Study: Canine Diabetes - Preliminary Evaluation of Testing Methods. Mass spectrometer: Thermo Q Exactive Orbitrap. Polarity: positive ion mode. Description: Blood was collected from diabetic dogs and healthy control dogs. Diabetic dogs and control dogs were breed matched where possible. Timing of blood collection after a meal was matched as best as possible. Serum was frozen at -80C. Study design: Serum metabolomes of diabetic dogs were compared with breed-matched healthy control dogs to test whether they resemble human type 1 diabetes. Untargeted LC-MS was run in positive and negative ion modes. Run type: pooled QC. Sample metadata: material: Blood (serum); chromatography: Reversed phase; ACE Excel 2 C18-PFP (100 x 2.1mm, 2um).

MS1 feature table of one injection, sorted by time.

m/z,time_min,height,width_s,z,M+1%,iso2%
89.0080,14.02,6.0e5,2,-,-,-
89.5065,14.03,1.1e6,1,-,-,-
89.0080,14.04,5.8e5,2,-,-,-
113.5180,14.05,4.2e5,258,-,-,-
92.5031,14.05,2.4e5,2,-,-,-
89.5066,14.05,1.2e6,2,-,-,-
81.5204,14.05,1.1e6,4,-,-,-
510.3542,14.07,5.3e5,4,-,-,-
92.5031,14.07,2.8e5,3,-,-,-
74.0600,14.07,5.1e5,24,-,-,-
89.0080,14.08,5.9e5,2,-,-,-
434.7617,14.08,3.3e5,151,-,-,-
89.5065,14.09,1.1e6,2,-,-,-
91.0084,14.11,3.2e5,5,-,-,-
89.0081,14.11,6.3e5,3,-,-,-
366.3203,14.11,4.4e5,3,1,24,-
249.1841,14.11,4.0e5,2,1,17,-
92.5031,14.11,2.8e5,7,-,-,-
371.2757,14.11,2.6e5,2,1,22,-
89.5065,14.14,1.1e6,4,-,-,-
363.2186,14.15,2.9e5,2,1,21,-
91.0083,14.15,3.2e5,1,-,-,-
89.0080,14.16,5.8e5,3,-,-,-
305.2675,14.18,3.0e5,3,1,23,-
322.2941,14.18,6.0e5,3,1,19,-
203.1060,14.18,3.8e5,3,1,17,-
91.0083,14.18,3.3e5,2,-,-,-
294.2055,14.18,1.6e6,2,1,20,2
277.1790,14.18,1.2e6,2,1,19,3
327.2494,14.18,3.3e5,2,1,19,-
236.1719,14.19,4.0e5,2,-,-,-
89.0080,14.20,5.4e5,1,-,-,-
91.0083,14.21,2.8e5,1,-,-,-
81.5204,14.22,8.2e5,3,-,-,-
89.0081,14.22,5.5e5,2,-,-,-
91.0083,14.22,3.4e5,2,-,-,-
89.5066,14.23,1.0e6,2,-,-,-
89.5066,14.24,1.0e6,4,-,-,-
92.5031,14.24,2.7e5,2,-,-,-
89.0081,14.26,5.3e5,1,-,-,-
91.0082,14.26,2.8e5,1,-,-,-
81.5204,14.27,7.4e5,3,-,-,-
233.1893,14.27,1.0e6,2,1,19,-
218.1534,14.27,9.9e5,2,1,15,-
251.1998,14.27,4.2e5,2,1,18,-
261.2417,14.28,2.4e5,2,1,14,-
219.1738,14.29,4.8e5,2,1,19,-
433.7629,14.31,6.2e5,155,2,49,-
89.5065,14.32,9.8e5,1,-,-,-
89.0081,14.32,5.4e5,2,-,-,-
81.5204,14.33,7.4e5,4,-,-,-
89.0081,14.33,5.8e5,2,-,-,-
89.5066,14.37,1.0e6,5,-,-,-
110.9893,14.39,2.7e5,7,-,-,-
89.0081,14.40,5.7e5,3,-,-,-
81.5204,14.40,6.5e5,2,-,-,-
91.0084,14.40,3.3e5,12,-,-,-
92.5031,14.41,2.9e5,7,-,-,-
89.0081,14.41,5.5e5,1,-,-,-
414.3203,14.41,2.7e5,4,1,29,-
81.5204,14.42,6.7e5,2,-,-,-
524.3698,14.44,1.5e6,4,1,29,5
283.2623,14.44,4.7e5,3,1,19,-
89.5065,14.44,8.3e5,2,-,-,-
89.0080,14.44,5.3e5,2,-,-,-
81.5204,14.45,5.7e5,1,-,-,-
74.0600,14.46,4.7e5,27,-,-,-
90.5258,14.46,7.3e5,6,-,-,-
89.0081,14.47,5.3e5,2,-,-,-
89.5066,14.47,8.8e5,3,-,-,-
482.3231,14.47,8.9e5,3,1,26,5
81.5204,14.47,6.3e5,2,-,-,-
370.2941,14.48,2.6e5,3,1,22,-
89.0081,14.49,5.9e5,3,-,-,-
110.9895,14.49,2.6e5,9,-,-,-
92.5031,14.50,3.2e5,4,-,-,-
277.1790,14.52,8.4e5,2,1,17,-
262.1429,14.52,3.5e5,2,1,19,-
81.5204,14.52,6.2e5,2,-,-,-
89.5066,14.52,8.3e5,2,-,-,-
89.0080,14.54,5.1e5,1,-,-,-
111.0508,14.54,2.7e5,37,-,-,-
81.5204,14.55,5.8e5,4,-,-,-
92.5031,14.55,2.5e5,6,-,-,-
90.5258,14.55,6.5e5,1,-,-,-
89.5066,14.56,8.4e5,3,-,-,-
283.2623,14.56,3.6e5,3,1,19,-
90.5258,14.57,5.8e5,2,-,-,-
723.4273,14.57,2.6e5,2,1,52,20
718.4726,14.57,3.0e5,2,1,43,10
365.1343,14.58,2.9e5,7,1,21,-
163.0749,14.58,5.3e5,6,1,12,-
343.1529,14.58,3.5e5,3,1,21,-
474.3050,14.59,4.5e5,2,1,25,-
526.4298,14.59,2.3e5,6,-,-,-
89.5065,14.60,7.8e5,2,-,-,-
90.5257,14.60,5.8e5,1,-,-,-
90.5258,14.62,5.3e5,1,-,-,-
546.3517,14.62,5.4e5,4,1,36,5
104.1068,14.63,3.0e5,4,-,-,-
